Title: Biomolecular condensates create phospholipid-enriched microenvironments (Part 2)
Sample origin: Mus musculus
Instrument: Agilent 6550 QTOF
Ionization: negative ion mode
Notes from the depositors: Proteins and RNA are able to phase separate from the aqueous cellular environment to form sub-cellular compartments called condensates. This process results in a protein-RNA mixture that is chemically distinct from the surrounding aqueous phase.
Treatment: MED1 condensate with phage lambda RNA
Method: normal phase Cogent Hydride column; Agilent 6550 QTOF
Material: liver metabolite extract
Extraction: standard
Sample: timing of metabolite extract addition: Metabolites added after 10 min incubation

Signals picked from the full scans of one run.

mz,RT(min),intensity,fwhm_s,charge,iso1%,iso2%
495.015,1.02,1.5e4,18,-,-,-
671.025,1.02,1.5e4,42,-,-,-
827.031,1.02,1.5e4,36,1,75,-
667.021,1.02,1.5e4,44,-,-,-
557.018,1.02,1.4e4,46,-,-,-
643.020,1.02,1.4e4,44,-,-,-
625.020,1.02,1.4e4,44,-,-,-
789.032,1.02,1.4e4,72,-,-,-
583.018,1.02,1.4e4,77,-,-,-
751.026,1.02,1.4e4,44,-,-,-
711.023,1.02,1.4e4,45,-,-,-
741.026,1.02,1.4e4,44,-,-,-
763.026,1.02,1.4e4,45,-,-,-
733.026,1.02,1.4e4,44,-,-,-
783.029,1.02,1.4e4,44,-,-,-
819.029,1.02,1.4e4,45,-,-,-
795.028,1.02,1.4e4,45,-,-,-
773.028,1.02,1.4e4,29,-,-,-
715.026,1.02,1.4e4,41,-,-,-
665.021,1.02,1.4e4,44,-,-,-
769.026,1.02,1.4e4,73,-,-,-
793.028,1.02,1.4e4,37,-,-,-
647.021,1.02,1.4e4,74,-,-,-
765.028,1.02,1.4e4,45,-,-,-
805.031,1.02,1.4e4,5,-,-,-
597.016,1.02,1.4e4,45,-,-,-
630.024,1.02,1.4e4,8,-,-,-
638.025,1.02,1.4e4,10,-,-,-
465.011,1.02,1.4e4,43,-,-,-
621.020,1.02,1.3e4,45,-,-,-
612.023,1.02,1.3e4,11,-,-,-
813.028,1.02,1.3e4,32,-,-,-
781.027,1.02,1.3e4,44,-,-,-
747.027,1.02,1.3e4,45,-,-,-
823.031,1.02,1.3e4,24,-,-,-
803.032,1.02,1.3e4,21,-,-,-
653.022,1.02,1.3e4,43,-,-,-
817.032,1.02,1.3e4,9,-,-,-
755.024,1.02,1.3e4,44,-,-,-
507.016,1.02,1.3e4,6,-,-,-
571.017,1.02,1.3e4,42,-,-,-
857.032,1.02,1.3e4,5,-,-,-
826.034,1.02,1.3e4,7,-,-,-
847.034,1.02,1.3e4,6,-,-,-
853.034,1.02,1.3e4,29,-,-,-
797.029,1.02,1.3e4,45,-,-,-
865.035,1.02,1.3e4,5,-,-,-
845.031,1.02,1.3e4,25,-,-,-
831.030,1.02,1.3e4,25,-,-,-
439.008,1.02,1.3e4,4,-,-,-
682.029,1.02,1.3e4,17,-,-,-
566.018,1.02,1.3e4,9,-,-,-
825.029,1.02,1.3e4,31,-,-,-
443.013,1.02,1.3e4,6,-,-,-
877.036,1.02,1.2e4,5,-,-,-
885.037,1.02,1.2e4,7,-,-,-
576.023,1.02,1.2e4,6,-,-,-
843.033,1.02,1.2e4,24,-,-,-
620.024,1.02,1.2e4,8,-,-,-
776.032,1.02,1.2e4,9,-,-,-
840.037,1.02,1.2e4,6,-,-,-
858.037,1.02,1.2e4,7,-,-,-
720.029,1.02,1.2e4,13,-,-,-
833.032,1.02,1.2e4,7,-,-,-
838.036,1.02,1.2e4,7,-,-,-
871.035,1.02,1.2e4,8,-,-,-
841.033,1.02,1.2e4,26,-,-,-
221.005,1.03,4.3e4,8,-,-,-
200.003,1.03,4.0e4,15,-,-,-
736.519,1.03,3.9e4,4,-,-,-
176.999,1.03,3.2e4,14,-,-,-
259.001,1.03,3.2e4,7,-,-,-
983.000,1.03,2.8e4,16,-,-,-
352.996,1.03,2.4e4,6,-,-,-
270.989,1.03,2.4e4,12,-,-,-
165.020,1.03,2.4e4,22,-,-,-
335.002,1.03,2.3e4,16,-,-,-
317.008,1.03,2.1e4,10,-,-,-
399.009,1.03,2.1e4,90,-,-,-
499.011,1.03,2.0e4,14,-,-,-
487.012,1.03,1.8e4,45,-,-,-
587.016,1.03,1.8e4,45,-,-,-
429.009,1.03,1.7e4,9,-,-,-
623.015,1.03,1.7e4,44,-,-,-
651.022,1.03,1.7e4,46,-,-,-
683.022,1.03,1.7e4,46,-,-,-
511.013,1.03,1.6e4,44,-,-,-
330.004,1.03,1.6e4,45,-,-,-
433.011,1.03,1.6e4,25,-,-,-
381.009,1.03,1.6e4,16,-,-,-
589.018,1.03,1.5e4,41,-,-,-
451.012,1.03,1.5e4,14,-,-,-
521.012,1.03,1.5e4,29,-,-,-
659.022,1.03,1.5e4,46,-,-,-
397.006,1.03,1.5e4,4,-,-,-
275.003,1.03,1.5e4,13,-,-,-
236.998,1.03,1.5e4,4,-,-,-
363.008,1.03,1.5e4,10,-,-,-
639.022,1.03,1.5e4,44,-,-,-
743.025,1.03,1.4e4,43,-,-,-
411.013,1.03,1.4e4,7,-,-,-
729.024,1.03,1.4e4,45,-,-,-
777.372,1.03,1.4e4,13,-,-,-
307.002,1.03,1.4e4,6,-,-,-
489.011,1.03,1.4e4,44,-,-,-
553.012,1.03,1.4e4,41,-,-,-
702.029,1.03,1.4e4,6,-,-,-
606.023,1.03,1.3e4,8,-,-,-
525.016,1.03,1.3e4,8,-,-,-
694.028,1.03,1.3e4,17,-,-,-
325.003,1.03,1.3e4,6,-,-,-
753.028,1.03,1.3e4,32,-,-,-
690.022,1.03,1.3e4,18,-,-,-
821.033,1.03,1.3e4,24,-,-,-
445.005,1.03,1.3e4,6,-,-,-
312.010,1.03,1.3e4,20,-,-,-
594.022,1.03,1.3e4,6,-,-,-
724.029,1.03,1.3e4,17,-,-,-
706.028,1.03,1.2e4,9,-,-,-
700.027,1.03,1.2e4,10,-,-,-
712.028,1.03,1.2e4,10,-,-,-
859.034,1.03,1.2e4,25,-,-,-
806.033,1.03,1.2e4,13,-,-,-
714.031,1.03,1.2e4,8,-,-,-
784.034,1.03,1.2e4,9,-,-,-
738.030,1.03,1.2e4,6,-,-,-
788.034,1.03,1.2e4,10,-,-,-
580.019,1.03,1.2e4,6,-,-,-
692.025,1.03,1.2e4,17,-,-,-
774.031,1.03,1.1e4,12,-,-,-
466.016,1.03,1.1e4,8,-,-,-
397.070,1.05,4.2e4,9,-,-,-
241.073,1.05,2.7e4,6,-,-,-
157.955,1.05,2.6e4,6,-,-,-
302.997,1.05,2.4e4,11,-,-,-
312.999,1.05,1.4e4,15,-,-,-
837.033,1.05,1.3e4,7,-,-,-
350.010,1.05,1.3e4,20,-,-,-
761.027,1.05,1.3e4,44,-,-,-
688.026,1.05,1.3e4,11,-,-,-
351.008,1.05,1.3e4,13,-,-,-
708.032,1.05,1.2e4,15,-,-,-
796.034,1.05,1.2e4,10,-,-,-
556.019,1.05,1.2e4,8,-,-,-
666.030,1.05,1.1e4,7,-,-,-
425.013,1.05,1.1e4,12,-,-,-
232.925,1.07,4.1e4,4,-,-,-
403.066,1.07,3.2e4,19,-,-,-
235.954,1.07,3.0e4,22,-,-,-
142.994,1.07,2.1e4,11,-,-,-
658.036,1.07,1.4e4,13,-,-,-
662.031,1.07,1.4e4,18,-,-,-
360.003,1.07,1.3e4,11,-,-,-
130.945,1.08,4.0e4,6,-,-,-
155.002,1.08,3.9e4,12,-,-,-
324.007,1.08,3.3e4,6,-,-,-
405.019,1.08,3.0e4,11,-,-,-
117.929,1.08,2.9e4,11,-,-,-
361.997,1.08,2.7e4,6,-,-,-
245.987,1.08,2.5e4,17,-,-,-
80.917,1.08,2.1e4,10,-,-,-
653.301,1.08,2.1e4,4,-,-,-
607.131,1.08,1.8e4,10,-,-,-
356.172,1.08,1.8e4,20,-,-,-
78.919,1.08,1.7e4,10,-,-,-
632.091,1.08,1.7e4,5,-,-,-
389.011,1.08,1.6e4,8,-,-,-
656.032,1.08,1.5e4,14,-,-,-
560.231,1.08,1.3e4,4,-,-,-
194.906,1.10,4.8e4,11,-,-,-
138.985,1.10,4.3e4,14,-,-,-
501.179,1.10,3.8e4,6,-,-,-
189.003,1.10,3.7e4,13,-,-,-
393.192,1.10,3.5e4,12,-,-,-
455.159,1.10,3.3e4,6,-,-,-
515.195,1.10,2.8e4,6,-,-,-
140.986,1.10,2.6e4,14,-,-,-
185.014,1.10,2.0e4,12,-,-,-
309.103,1.10,1.8e4,12,-,-,-
202.998,1.10,1.8e4,21,-,-,-
619.277,1.10,1.6e4,8,-,-,-
301.000,1.10,1.5e4,12,-,-,-
499.101,1.10,1.5e4,14,-,-,-
463.099,1.10,1.5e4,10,-,-,-
416.005,1.10,1.4e4,8,-,-,-
213.006,1.10,1.4e4,4,-,-,-
397.014,1.10,1.4e4,4,-,-,-
139.003,1.10,1.3e4,11,-,-,-
334.063,1.10,1.3e4,4,-,-,-
172.996,1.10,1.3e4,6,-,-,-
363.182,1.12,2.9e4,9,-,-,-
329.033,1.12,2.2e4,10,-,-,-
515.270,1.12,2.1e4,8,-,-,-
696.025,1.12,1.9e4,13,-,-,-
828.317,1.12,1.7e4,4,-,-,-
602.273,1.12,1.6e4,11,-,-,-
698.021,1.12,1.5e4,17,-,-,-
164.002,1.12,1.4e4,7,-,-,-
292.012,1.12,1.4e4,5,-,-,-
242.996,1.13,4.0e4,13,-,-,-
347.186,1.13,2.9e4,6,-,-,-
117.019,1.13,2.9e4,14,-,-,-
419.078,1.13,1.7e4,11,-,-,-
669.023,1.13,1.6e4,80,-,-,-
485.012,1.13,1.3e4,10,-,-,-
634.044,1.13,1.3e4,6,-,-,-
645.297,1.13,1.2e4,4,-,-,-
867.035,1.13,1.2e4,7,-,-,-
122.976,1.15,3.6e4,13,-,-,-
94.995,1.15,3.2e4,12,-,-,-
839.485,1.15,1.5e4,4,-,-,-
347.999,1.15,1.4e4,24,-,-,-
635.029,1.15,1.4e4,13,-,-,-
689.023,1.15,1.4e4,32,-,-,-
231.997,1.15,1.3e4,8,-,-,-
841.501,1.17,2.3e4,6,-,-,-
887.035,1.17,1.2e4,11,-,-,-
851.031,1.17,1.2e4,16,-,-,-
849.031,1.17,1.1e4,15,-,-,-
903.037,1.17,1.1e4,5,-,-,-
200.991,1.18,4.7e4,14,-,-,-
280.984,1.18,1.4e4,10,-,-,-
208.986,1.18,1.3e4,15,-,-,-
132.954,1.20,4.1e4,21,-,-,-
246.994,1.20,3.5e4,13,-,-,-
155.866,1.20,3.3e4,20,-,-,-
173.057,1.20,2.3e4,16,-,-,-
422.229,1.20,1.9e4,4,-,-,-
433.069,1.20,1.9e4,12,-,-,-
234.005,1.20,1.8e4,17,-,-,-
373.083,1.20,1.6e4,9,-,-,-
174.042,1.20,1.5e4,5,-,-,-
313.065,1.20,1.4e4,9,-,-,-
863.032,1.20,1.2e4,11,-,-,-
449.099,1.22,4.3e4,12,1,29,-
435.083,1.22,3.5e4,11,-,-,-
57.034,1.22,1.9e4,15,-,-,-
508.043,1.22,1.9e4,12,-,-,-
39.004,1.22,1.6e4,22,-,-,-
416.088,1.22,1.6e4,8,-,-,-
264.996,1.22,1.6e4,36,-,-,-
391.093,1.22,1.4e4,6,-,-,-
795.517,1.22,1.4e4,5,-,-,-
649.069,1.22,1.4e4,12,-,-,-
837.030,1.22,1.3e4,11,-,-,-
857.033,1.22,1.2e4,11,-,-,-
941.038,1.22,1.2e4,7,-,-,-
877.034,1.22,1.2e4,14,-,-,-
223.025,1.22,1.2e4,8,-,-,-
580.022,1.22,1.1e4,11,-,-,-
790.379,1.23,4.5e4,7,1,45,-
259.010,1.23,4.2e4,7,-,-,-
245.011,1.23,3.8e4,15,-,-,-
261.010,1.23,3.5e4,19,-,-,-
183.004,1.23,3.3e4,6,-,-,-
317.035,1.23,2.8e4,12,-,-,-
431.088,1.23,2.6e4,11,-,-,-
89.025,1.23,2.2e4,19,-,-,-
234.995,1.23,2.2e4,40,-,-,-
814.337,1.23,2.1e4,5,-,-,-
135.971,1.23,2.0e4,21,-,-,-
793.501,1.23,1.9e4,6,-,-,-
126.905,1.23,1.7e4,13,-,-,-
236.105,1.23,1.6e4,15,-,-,-
339.010,1.23,1.5e4,42,-,-,-
717.022,1.23,1.4e4,42,-,-,-
801.028,1.23,1.3e4,45,-,-,-
879.036,1.23,1.2e4,10,-,-,-
805.029,1.23,1.2e4,18,-,-,-
873.033,1.23,1.2e4,11,-,-,-
712.028,1.23,1.2e4,6,-,-,-
907.037,1.23,1.1e4,8,-,-,-
786.034,1.23,1.1e4,9,-,-,-
700.026,1.23,1.1e4,4,-,-,-
328.169,1.25,2.6e4,33,-,-,-
572.222,1.25,2.2e4,13,-,-,-
351.011,1.25,1.6e4,33,-,-,-
330.162,1.25,1.6e4,4,-,-,-
167.002,1.25,1.5e4,7,-,-,-
302.010,1.25,1.4e4,40,-,-,-
815.032,1.25,1.4e4,24,-,-,-
138.891,1.25,1.3e4,13,-,-,-
799.029,1.25,1.3e4,24,-,-,-
829.031,1.25,1.2e4,19,-,-,-
847.032,1.25,1.2e4,12,-,-,-
285.999,1.25,1.2e4,8,-,-,-
835.032,1.25,1.2e4,10,-,-,-
439.012,1.25,1.2e4,12,-,-,-
222.985,1.25,1.2e4,10,-,-,-
855.034,1.25,1.1e4,10,-,-,-
692.339,1.27,4.0e4,5,-,-,-
585.535,1.27,1.9e4,28,-,-,-
627.582,1.27,1.6e4,9,-,-,-
641.598,1.27,1.6e4,8,-,-,-
655.614,1.27,1.3e4,7,-,-,-
811.029,1.27,1.2e4,15,-,-,-
889.033,1.27,1.2e4,14,-,-,-
434.014,1.27,1.2e4,10,-,-,-
861.034,1.27,1.1e4,14,-,-,-
809.563,1.28,3.2e4,5,-,-,-
742.332,1.28,3.1e4,5,-,-,-
935.310,1.28,3.0e4,6,1,59,53
132.923,1.28,2.8e4,23,-,-,-
580.215,1.28,2.6e4,4,-,-,-
746.288,1.28,1.4e4,6,-,-,-
702.263,1.30,2.8e4,5,-,-,-
100.934,1.30,2.8e4,23,-,-,-
730.294,1.30,2.7e4,6,-,-,-
660.236,1.30,2.1e4,4,-,-,-
758.324,1.30,1.9e4,4,-,-,-
272.000,1.30,1.6e4,35,-,-,-
777.028,1.30,1.5e4,46,-,-,-
617.013,1.30,1.5e4,26,-,-,-
915.036,1.30,1.4e4,10,-,-,-
627.475,1.30,1.4e4,4,-,-,-
931.037,1.30,1.4e4,6,-,-,-
641.018,1.30,1.3e4,38,-,-,-
262.996,1.30,1.3e4,15,-,-,-
447.013,1.30,1.3e4,11,-,-,-
718.258,1.30,1.3e4,5,-,-,-
603.017,1.30,1.3e4,38,-,-,-
833.029,1.30,1.3e4,56,-,-,-
767.027,1.30,1.3e4,29,-,-,-
776.967,1.32,3.4e4,8,-,-,-
495.303,1.32,2.7e4,4,-,-,-
405.009,1.32,2.4e4,27,-,-,-
212.983,1.32,2.4e4,22,-,-,-
242.990,1.32,2.3e4,20,-,-,-
549.012,1.32,1.9e4,38,-,-,-
407.008,1.32,1.8e4,28,-,-,-
453.000,1.32,1.7e4,18,-,-,-
567.010,1.32,1.6e4,38,-,-,-
913.037,1.32,1.4e4,12,-,-,-
469.010,1.32,1.4e4,26,-,-,-
749.024,1.32,1.3e4,43,-,-,-
785.029,1.32,1.3e4,26,-,-,-
323.001,1.32,1.3e4,7,-,-,-
457.012,1.32,1.2e4,34,-,-,-
413.009,1.32,1.2e4,10,-,-,-
294.987,1.33,3.7e4,47,-,-,-
358.998,1.33,3.2e4,47,-,-,-
373.202,1.33,2.1e4,5,-,-,-
499.010,1.33,2.0e4,28,-,-,-
389.197,1.33,1.9e4,14,-,-,-
674.260,1.33,1.8e4,5,-,-,-
535.006,1.33,1.7e4,25,-,-,-
599.015,1.33,1.6e4,71,-,-,-
681.020,1.33,1.6e4,45,-,-,-
236.999,1.33,1.3e4,12,-,-,-
614.022,1.33,1.2e4,7,-,-,-
376.989,1.35,3.2e4,46,-,-,-
485.003,1.35,2.0e4,27,-,-,-
513.015,1.35,1.6e4,79,-,-,-
326.026,1.35,1.6e4,22,-,-,-
477.003,1.35,1.4e4,25,-,-,-
225.001,1.35,1.2e4,7,-,-,-
569.432,1.36,4.0e4,4,-,-,-
545.432,1.36,2.5e4,4,-,-,-
487.425,1.36,2.3e4,8,-,-,-
435.003,1.36,2.1e4,83,-,-,-
515.458,1.36,2.1e4,9,-,-,-
467.007,1.36,2.1e4,67,-,-,-
529.474,1.36,2.0e4,9,-,-,-
571.520,1.36,1.8e4,27,-,-,-
207.006,1.36,1.8e4,11,-,-,-
543.490,1.36,1.7e4,11,-,-,-
599.552,1.36,1.7e4,28,-,-,-
673.020,1.36,1.4e4,35,-,-,-
421.004,1.36,1.4e4,22,-,-,-
355.004,1.36,1.4e4,40,-,-,-
451.009,1.36,1.3e4,10,-,-,-
466.015,1.36,1.2e4,11,-,-,-
259.009,1.38,3.8e4,23,-,-,-
501.443,1.38,2.4e4,9,-,-,-
601.486,1.38,2.3e4,4,-,-,-
419.232,1.38,2.3e4,4,-,-,-
292.994,1.38,1.6e4,22,-,-,-
447.007,1.38,1.3e4,22,-,-,-
339.142,1.40,3.3e4,5,-,-,-
577.481,1.40,3.1e4,6,-,-,-
593.432,1.40,1.9e4,4,-,-,-
603.257,1.40,1.8e4,5,-,-,-
563.017,1.40,1.6e4,69,-,-,-
509.005,1.40,1.6e4,23,-,-,-
275.022,1.40,1.2e4,6,-,-,-
383.353,1.42,4.7e4,4,-,-,-
355.321,1.42,3.7e4,4,-,-,-
575.468,1.42,3.0e4,7,1,59,-
426.216,1.42,2.4e4,9,-,-,-
397.332,1.43,2.9e4,4,-,-,-
289.194,1.43,2.6e4,4,-,-,-
544.448,1.43,2.2e4,4,-,-,-
352.009,1.43,2.1e4,38,-,-,-
373.999,1.43,1.4e4,4,-,-,-
369.301,1.45,3.8e4,5,-,-,-
415.247,1.45,2.6e4,5,-,-,-
251.016,1.45,1.9e4,4,-,-,-
280.990,1.45,1.7e4,18,-,-,-
374.246,1.45,1.4e4,5,-,-,-
355.285,1.46,3.6e4,5,-,-,-
